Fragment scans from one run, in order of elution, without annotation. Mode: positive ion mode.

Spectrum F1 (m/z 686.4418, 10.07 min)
686.4340 999
683.4333 519
133.0852 488
164.0080 427
186.1259 330
97.1022 323
684.4490 296
309.1036 292
114.1386 284
547.4728 280

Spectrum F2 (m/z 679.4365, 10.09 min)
679.4368 999
677.4154 596
239.0909 345
535.4658 277
117.0882 208
193.0838 197
385.1961 173
240.0899 160
465.3276 160
257.0969 153

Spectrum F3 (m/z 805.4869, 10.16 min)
471.2346 999
415.1741 978
527.2996 888
416.1728 437
528.3001 411
472.2389 397
563.2260 350
619.2859 321
163.1122 288
186.1282 201

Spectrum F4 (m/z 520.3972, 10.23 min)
250.1437 999
520.3976 345
191.1060 341
190.1242 269
278.1382 242
296.1440 213
149.0971 198
408.2747 196
252.1591 180
251.1409 151

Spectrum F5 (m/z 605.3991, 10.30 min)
605.4034 999
603.4033 434
545.3734 304
493.2741 290
225.0773 271
602.4343 263
546.3710 244
490.3199 237
494.2854 194
171.0318 192

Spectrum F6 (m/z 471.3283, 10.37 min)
471.3294 999
288.2314 425
469.3878 406
206.1146 387
250.1055 303
160.1110 281
362.2289 262
184.8853 253
213.0108 219
363.2359 219

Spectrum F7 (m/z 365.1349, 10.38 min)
284.3006 999
324.3220 785
349.3124 776
319.2192 589
239.9816 518
97.0995 455
183.1782 419
281.1352 419
356.8654 419
331.9959 410

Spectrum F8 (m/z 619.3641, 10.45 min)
619.3654 999
616.5811 192
617.4601 157
617.4234 125
616.6481 121
617.4426 111
617.5026 111
427.3182 106
617.5437 104
617.5827 103

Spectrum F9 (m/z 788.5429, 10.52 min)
786.0147 999
785.5074 898
786.5129 699
787.0168 340
788.5397 301
312.2325 119
406.2362 112
762.9960 108
287.1165 99
131.1095 96

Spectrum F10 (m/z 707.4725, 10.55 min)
707.4735 999
705.4462 252
705.5131 229
239.2326 174
564.5015 165
704.4629 148
705.8029 148
704.9770 145
648.4705 133
99.0505 124

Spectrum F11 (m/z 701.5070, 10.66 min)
701.5085 999
563.5036 436
157.1183 272
564.5195 173
559.5095 162
648.4536 145
652.4335 143
312.1519 131
698.4694 127
698.6757 127

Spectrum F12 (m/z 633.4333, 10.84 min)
633.4312 999
521.3069 223
410.1886 179
631.3950 170
522.3062 148
291.2307 122
467.2026 108
184.0349 91
339.9394 90
150.0295 86

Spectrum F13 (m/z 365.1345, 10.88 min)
184.8855 999
196.0755 659
280.0932 659
163.0498 563
123.0763 531
365.1299 478
305.1671 468
260.8690 446
258.0032 436
251.2121 393

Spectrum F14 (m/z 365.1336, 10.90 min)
339.3350 999
184.1807 756
273.3342 756
255.2518 702
324.3295 702
350.3242 688
132.1085 675
289.1853 621
162.0486 580
365.1337 540

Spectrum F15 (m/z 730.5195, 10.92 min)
730.5177 999
728.4951 525
727.4500 372
685.4379 310
727.9662 266
157.1231 232
237.0748 208
727.4626 176
235.1558 174
508.6526 166

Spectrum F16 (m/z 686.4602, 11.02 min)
549.4894 999
523.4758 403
683.4320 305
684.4414 291
684.5634 270
643.4445 263
256.1609 252
120.9664 238
426.1538 231
553.3867 231

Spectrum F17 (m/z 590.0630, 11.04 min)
587.5461 999
588.5513 792
588.3710 244
590.0682 202
588.4689 180
162.0485 153
371.1829 140
186.1190 138
197.1206 129
207.0961 127

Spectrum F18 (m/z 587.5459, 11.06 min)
587.5458 999
585.4525 141
447.2913 127
585.5338 121
283.2625 110
438.2869 110
495.3179 109
117.0925 106
192.2141 106
361.0952 106

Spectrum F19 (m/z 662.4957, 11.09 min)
662.4952 999
239.2326 281
421.3148 279
523.4772 226
550.3715 213
420.3091 211
295.1997 186
492.5657 176
420.2301 173
205.1069 168

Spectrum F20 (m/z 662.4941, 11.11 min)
662.4933 999
550.3673 266
523.4709 260
337.1544 246
478.3118 154
552.3500 150
524.4855 143
324.9669 132
449.2823 132
421.3107 130

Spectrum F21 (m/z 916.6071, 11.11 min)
916.6207 999
912.6487 403
497.1116 360
179.1116 349
447.9602 338
157.1241 328
698.8489 317
824.5687 301
131.0344 290
477.3187 285

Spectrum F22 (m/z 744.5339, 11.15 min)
744.5344 999
742.5173 319
632.4181 111
164.0090 99
631.3912 99
308.1573 98
197.1765 96
323.2634 95
357.1512 93
166.0075 92

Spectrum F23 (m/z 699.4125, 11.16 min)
699.4130 999
430.2859 183
371.2262 166
679.4968 166
200.1352 164
95.0847 150
118.0885 150
465.9689 146
255.9858 144
84.0902 142

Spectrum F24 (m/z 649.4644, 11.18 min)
649.4645 999
647.4458 372
537.3365 195
213.0774 116
535.3182 97
211.0566 81
538.3402 72
195.0662 51
647.7022 48
589.4427 47

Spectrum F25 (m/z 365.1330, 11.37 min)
153.1550 999
324.3256 823
303.1871 714
138.1088 702
85.1013 692
256.9408 692
363.1986 670
118.9238 637
134.0738 593
213.0137 582

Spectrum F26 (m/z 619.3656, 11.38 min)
619.3645 999
616.5767 233
573.3593 211
283.2826 200
616.6044 189
617.5401 186
162.0510 180
97.1015 178
383.2362 175
188.9457 172

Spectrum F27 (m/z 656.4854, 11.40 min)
656.4819 999
544.3607 403
264.1268 304
546.3704 270
163.1115 231
320.1080 207
435.2537 185
654.4255 180
432.2292 165
620.4399 165

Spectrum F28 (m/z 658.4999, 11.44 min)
658.4991 999
656.4850 316
544.3618 112
225.0754 100
546.3730 95
432.2325 90
549.3332 55
434.2502 49
601.4453 44
656.5734 38

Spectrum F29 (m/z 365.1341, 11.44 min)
324.3243 999
81.0753 500
322.3097 433
363.3086 426
183.2025 406
210.0445 366
154.9908 346
162.0688 346
254.9785 340
363.1688 340

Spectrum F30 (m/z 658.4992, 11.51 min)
658.5009 999
546.3752 201
547.3768 107
656.4857 106
434.2497 51
544.3528 46
225.0724 43
549.3450 40
435.2451 40
416.2305 29

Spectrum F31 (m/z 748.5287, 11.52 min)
748.5312 999
251.0893 463
688.5031 460
702.3981 442
745.5372 352
689.5210 337
744.5361 337
746.5335 325
666.5561 307
483.9336 241

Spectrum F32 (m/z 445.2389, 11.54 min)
445.2385 999
399.2375 425
443.3318 209
443.2820 205
86.0594 160
107.9717 155
285.1357 153
341.2041 153
369.3539 151
164.9223 144

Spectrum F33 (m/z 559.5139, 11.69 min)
559.5136 999
557.4434 562
515.3228 450
426.7791 415
173.0811 326
162.0494 312
428.2918 308
283.1585 303
371.1595 299
242.2865 290

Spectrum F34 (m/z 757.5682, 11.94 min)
757.5688 999
645.4401 160
371.2331 147
158.9621 121
157.1217 118
742.4877 116
229.1380 114
431.2889 114
200.1214 109
355.0732 109

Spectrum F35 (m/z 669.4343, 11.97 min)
669.4362 999
87.0429 339
666.4162 278
216.9186 222
232.1935 200
380.9872 200
338.1096 197
233.1608 194
226.9656 191
322.2066 191

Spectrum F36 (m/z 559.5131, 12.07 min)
559.5131 999
557.4399 321
357.2130 317
385.1841 287
517.3420 268
79.0528 254
373.2342 250
147.1144 242
176.0648 242
199.1266 238

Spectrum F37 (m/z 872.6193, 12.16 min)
872.6205 999
870.6057 260
529.0831 215
472.1123 212
183.9458 207
511.3419 183
200.1183 178
290.9388 175
870.5509 172
215.1486 170

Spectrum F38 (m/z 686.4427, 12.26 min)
239.0536 999
684.4340 970
221.0524 926
186.1199 736
549.4798 729
329.2415 656
683.4304 634
684.5701 525
429.1070 518
176.0623 510

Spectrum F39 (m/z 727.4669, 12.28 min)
725.4823 999
685.4358 634
727.4615 627
686.4353 584
725.8257 539
145.0850 510
215.1450 429
724.8051 429
87.0423 379
288.9146 347

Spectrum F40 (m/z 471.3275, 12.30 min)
471.3298 999
469.3913 208
251.0134 141
469.2874 139
241.0361 135
392.3101 135
107.9676 133
176.0624 130
174.9589 128
217.1038 128

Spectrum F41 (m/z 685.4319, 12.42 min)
685.4322 999
683.4321 389
297.1345 304
197.0787 281
223.0592 234
577.3602 227
226.9559 209
145.0890 203
241.0763 203
641.4258 203

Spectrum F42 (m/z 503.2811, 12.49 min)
503.2786 999
457.2699 294
316.9892 173
443.3900 149
217.0775 137
371.1638 137
501.4757 137
225.1053 129
475.2839 123
501.3601 121

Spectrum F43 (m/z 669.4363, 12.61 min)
669.4374 999
286.1877 302
667.4406 212
667.5934 209
228.9603 206
309.1422 206
162.0581 195
467.1971 186
233.1751 175
363.0019 175

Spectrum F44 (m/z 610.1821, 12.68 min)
355.0701 999
285.0092 475
239.0926 472
356.0711 414
357.0657 384
299.0610 289
489.0526 245
281.0506 228
149.0416 220
221.0846 195

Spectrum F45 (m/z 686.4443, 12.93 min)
549.4824 999
686.4377 665
683.4362 489
684.4416 410
185.1127 355
85.1087 343
515.3107 339
537.3972 330
331.7321 318
683.5494 301

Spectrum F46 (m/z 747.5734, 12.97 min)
747.5721 999
635.4560 161
745.5560 154
636.4777 112
523.3295 103
220.9347 94
745.4164 91
174.9988 88
584.8829 87
596.3083 84

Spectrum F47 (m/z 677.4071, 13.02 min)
677.4085 999
495.2664 719
663.4475 634
551.3266 549
607.3887 411
164.0054 305
664.4528 298
608.3931 293
496.2637 276
552.3188 215

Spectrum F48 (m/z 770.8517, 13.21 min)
226.9529 999
158.9616 748
294.9392 430
430.9170 333
362.9248 263
227.9547 193
609.3438 162
190.0760 138
566.8666 129
195.0219 123

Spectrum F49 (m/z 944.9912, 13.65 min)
944.9863 999
632.5244 487
761.1595 446
250.9343 375
249.7454 340
393.3655 334
729.0912 329
492.4633 325
693.6128 314
699.7256 314

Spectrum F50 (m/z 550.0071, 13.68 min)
115.9598 999
516.9803 263
490.0005 250
451.4832 246
454.9286 246
324.9341 243
117.9998 240
131.0004 240
369.1705 240
504.8171 240

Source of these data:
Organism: Staphylococcus aureus
Acquired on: maXis
Preparation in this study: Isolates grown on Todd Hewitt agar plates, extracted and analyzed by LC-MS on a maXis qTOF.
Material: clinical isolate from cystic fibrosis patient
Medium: Todd Hewitt agar
Data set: CF Strains Todd Hewitt Agar
